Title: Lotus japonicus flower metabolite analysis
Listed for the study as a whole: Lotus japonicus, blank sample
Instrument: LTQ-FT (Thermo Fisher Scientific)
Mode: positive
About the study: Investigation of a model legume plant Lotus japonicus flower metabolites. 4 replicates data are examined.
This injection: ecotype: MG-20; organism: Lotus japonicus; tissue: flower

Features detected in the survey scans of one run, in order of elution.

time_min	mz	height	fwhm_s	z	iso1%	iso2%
20.88	285.210	4.2e3	7	-	-	-
20.95	285.210	4.9e3	9	-	-	-
20.95	646.198	4.8e3	5	-	-	-
20.98	370.295	1.0e4	9	-	-	-
20.98	261.130	7.8e3	37	-	-	-
20.98	441.208	4.6e3	6	-	-	-
21.00	360.233	7.0e3	11	-	-	-
21.01	506.187	9.2e3	7	-	-	-
21.03	603.261	7.1e3	8	-	-	-
21.03	260.112	5.3e3	24	-	-	-
21.03	630.203	4.5e3	23	-	-	-
21.03	635.246	3.4e3	9	-	-	-
21.03	360.242	2.9e3	9	-	-	-
21.05	536.197	9.8e3	9	-	-	-
21.07	266.232	9.1e3	12	1	17	-
21.12	1121.997	3.3e3	25	-	-	-
21.17	312.165	4.8e3	4	-	-	-
21.18	409.182	5.1e3	7	-	-	-
21.22	256.175	2.0e4	39	-	-	-
21.22	284.204	6.8e3	43	-	-	-
21.25	239.148	1.6e4	37	1	12	-
21.25	239.147	3.1e3	33	-	-	-
21.34	266.232	1.1e4	19	-	-	-
21.41	249.206	1.1e4	40	-	-	-
21.41	441.208	4.2e3	8	-	-	-
21.41	224.185	2.9e3	12	-	-	-
21.42	252.216	2.5e3	22	-	-	-
21.46	294.264	1.2e4	12	1	17	-
21.47	285.210	4.4e3	12	-	-	-
21.51	249.203	2.8e3	32	-	-	-
21.53	346.081	6.3e3	5	-	-	-
21.56	260.113	4.9e3	13	-	-	-
21.61	811.830	1.2e4	5	-	-	-
21.62	804.849	1.7e4	9	-	-	-
21.62	542.713	9.6e3	5	-	-	-
21.64	277.139	9.8e3	8	-	-	-
21.65	307.186	2.0e4	6	-	-	-
21.65	803.318	1.4e4	9	-	-	-
21.76	523.226	1.3e4	16	-	-	-
21.76	523.200	1.0e4	7	-	-	-
21.79	279.148	1.9e4	11	-	-	-
21.79	279.159	1.7e4	16	-	-	-
21.79	523.205	1.7e4	12	-	-	-
21.79	279.161	1.6e4	22	-	-	-
21.79	540.247	1.0e4	12	-	-	-
21.79	540.310	9.7e3	8	-	-	-
21.79	279.167	9.2e3	21	-	-	-
21.82	249.205	1.7e4	8	-	-	-
21.82	673.267	1.6e4	22	-	-	-
21.82	279.163	1.6e4	11	-	-	-
21.82	279.142	1.4e4	16	-	-	-
21.83	279.146	1.1e4	16	-	-	-
21.86	541.288	9.1e3	6	-	-	-
21.88	674.288	1.5e4	6	-	-	-
21.88	933.872	7.2e3	6	-	-	-
21.90	803.318	1.4e4	9	-	-	-
21.90	279.148	7.9e3	5	-	-	-
21.94	412.164	8.7e3	8	-	-	-
21.94	307.182	6.1e3	6	-	-	-
21.97	277.139	1.2e4	6	-	-	-
21.97	294.263	6.6e3	6	-	-	-
22.02	608.205	7.3e3	7	-	-	-
22.04	284.206	9.5e3	7	-	-	-
22.04	409.175	5.7e3	8	-	-	-
22.04	346.081	4.9e3	7	-	-	-
22.05	414.137	1.1e4	7	-	-	-
22.07	702.329	1.5e4	9	-	-	-
22.07	249.205	1.4e4	43	-	-	-
22.08	864.381	9.1e3	7	-	-	-
22.08	441.200	8.8e3	10	-	-	-
22.08	239.148	5.6e3	3	-	-	-
22.10	638.229	5.8e3	6	-	-	-
22.11	805.203	1.6e4	8	1	41	-
22.11	294.263	1.2e4	8	-	-	-
22.11	707.285	9.6e3	9	1	34	-
22.15	1221.992	3.3e3	8	-	-	-
22.16	595.144	5.3e3	10	-	-	-
22.16	543.239	5.3e3	7	-	-	-
22.16	391.284	4.3e3	30	-	-	-
22.16	252.217	3.8e3	8	-	-	-
22.18	307.186	5.0e3	6	-	-	-
22.18	271.187	3.0e3	5	-	-	-
22.18	240.180	2.5e3	6	-	-	-
22.20	261.131	3.5e3	16	-	-	-
22.23	256.175	5.1e3	13	-	-	-
22.23	260.112	3.0e3	17	-	-	-
22.23	613.195	2.6e3	16	-	-	-
22.25	284.206	1.1e4	46	-	-	-
22.25	420.153	7.6e3	11	-	-	-
22.25	284.110	5.3e3	9	-	-	-
22.26	630.203	6.6e3	19	-	-	-
22.30	612.192	7.7e3	27	-	-	-
22.35	1421.980	3.1e3	14	-	-	-
22.36	224.185	2.5e3	55	-	-	-
22.42	277.139	6.2e3	10	-	-	-
22.42	260.113	3.2e3	6	-	-	-
22.42	631.206	2.3e3	5	-	-	-
22.42	307.186	2.3e3	9	-	-	-
22.43	464.176	5.2e3	5	-	-	-
22.43	239.148	4.4e3	5	-	-	-
22.47	536.197	5.3e3	8	-	-	-
22.47	465.208	3.3e3	7	-	-	-
22.52	294.263	1.7e4	36	-	-	-
22.52	543.239	6.3e3	7	-	-	-
22.52	436.342	5.1e3	37	-	-	-
22.52	277.139	5.0e3	10	-	-	-
22.54	262.128	4.8e3	12	-	-	-
22.59	1221.992	2.7e3	31	-	-	-
22.62	356.191	2.0e4	9	-	-	-
22.62	239.149	4.6e3	19	-	-	-
22.62	252.217	3.0e3	13	-	-	-
22.64	361.147	3.9e3	8	-	-	-
22.67	749.355	1.3e4	7	-	-	-
22.67	871.285	3.9e3	5	-	-	-
22.67	1321.986	2.9e3	37	-	-	-
22.69	478.123	1.0e4	9	-	-	-
22.69	416.146	5.8e3	7	-	-	-
22.69	439.229	5.3e3	8	-	-	-
22.71	252.216	4.1e3	14	-	-	-
22.77	256.175	4.4e3	32	-	-	-
22.79	249.205	1.2e4	9	-	-	-
22.81	295.267	3.4e3	24	-	-	-
22.90	496.155	4.4e3	6	-	-	-
22.90	239.149	3.6e3	21	-	-	-
22.93	474.164	5.6e3	8	1	40	-
22.93	256.175	3.8e3	18	-	-	-
22.95	249.205	1.2e4	6	-	-	-
22.95	446.163	7.9e3	9	-	-	-
22.95	530.191	5.6e3	7	-	-	-
22.95	508.134	4.1e3	7	-	-	-
22.95	864.381	4.0e3	5	-	-	-
22.95	267.236	2.5e3	23	-	-	-
22.97	351.139	5.3e3	7	-	-	-
22.98	383.210	3.7e3	6	-	-	-
23.00	249.206	1.3e4	41	-	-	-
23.00	805.381	3.6e3	4	-	-	-
23.00	271.187	3.0e3	7	-	-	-
23.02	811.190	1.1e4	9	1	32	-
23.02	351.140	5.0e3	11	-	-	-
23.02	751.336	4.9e3	6	-	-	-
23.03	387.162	1.1e4	9	-	-	-
23.03	382.201	6.1e3	9	-	-	-
23.03	410.238	3.5e3	6	-	-	-
23.03	239.148	3.5e3	23	-	-	-
23.05	449.133	3.3e3	9	-	-	-
23.07	595.144	1.5e4	13	-	-	-
23.07	346.132	3.1e3	9	-	-	-
23.08	411.197	5.8e3	10	-	-	-
23.08	414.139	3.5e3	7	-	-	-
23.08	207.158	2.5e3	5	-	-	-
23.10	284.206	8.9e3	22	-	-	-
23.12	422.202	7.1e3	7	-	-	-
23.12	295.267	2.9e3	11	-	-	-
23.14	256.175	3.6e3	7	-	-	-
23.14	436.342	3.3e3	32	-	-	-
23.14	271.187	2.7e3	17	-	-	-
23.19	901.209	3.6e3	10	-	-	-
23.24	266.232	1.2e4	101	-	-	-
23.24	873.160	7.6e3	9	1	40	-
23.24	277.139	2.6e3	13	-	-	-
23.26	465.103	3.2e3	8	-	-	-
23.30	294.263	1.8e4	34	-	-	-
23.30	271.188	3.4e3	12	-	-	-
23.31	277.139	2.7e3	16	-	-	-
23.33	596.255	4.5e3	9	-	-	-
23.37	1021.998	2.5e3	11	-	-	-
23.38	294.263	1.7e4	14	-	-	-
23.38	630.203	4.3e3	10	-	-	-
23.41	284.206	6.9e3	7	-	-	-
23.41	239.148	2.8e3	5	-	-	-
23.47	595.165	2.4e3	6	-	-	-
23.48	328.228	7.4e3	5	-	-	-
23.52	1221.990	3.7e3	11	-	-	-
23.55	300.198	1.2e4	8	-	-	-
23.55	841.200	5.0e3	9	-	-	-
23.57	328.239	2.5e3	9	-	-	-
23.58	819.191	3.6e3	6	-	-	-
23.60	305.157	1.8e4	28	1	20	-
23.60	283.172	6.7e3	23	-	-	-
23.60	284.178	3.8e3	12	-	-	-
23.63	356.155	1.1e4	12	-	-	-
23.63	527.137	9.5e3	7	-	-	-
23.63	361.110	2.7e3	7	-	-	-
23.65	328.229	1.2e4	15	1	22	-
23.65	305.153	3.8e3	21	-	-	-
23.67	239.149	4.1e3	13	-	-	-
23.68	753.166	4.5e3	5	-	-	-
23.72	284.206	4.6e3	16	-	-	-
23.72	277.139	2.4e3	10	-	-	-
23.73	266.232	9.9e3	12	-	-	-
23.75	595.144	5.0e3	4	-	-	-
23.75	300.193	2.4e3	13	-	-	-
23.78	294.263	1.2e4	17	-	-	-
23.82	205.096	1.3e4	6	-	-	-
23.83	409.180	1.5e4	4	-	-	-
23.83	483.233	7.7e3	5	-	-	-
23.83	799.232	5.9e3	9	-	-	-
23.86	817.366	1.5e4	7	2	114	-
23.86	632.250	1.5e4	6	-	-	-
23.86	453.296	1.0e4	9	-	-	-
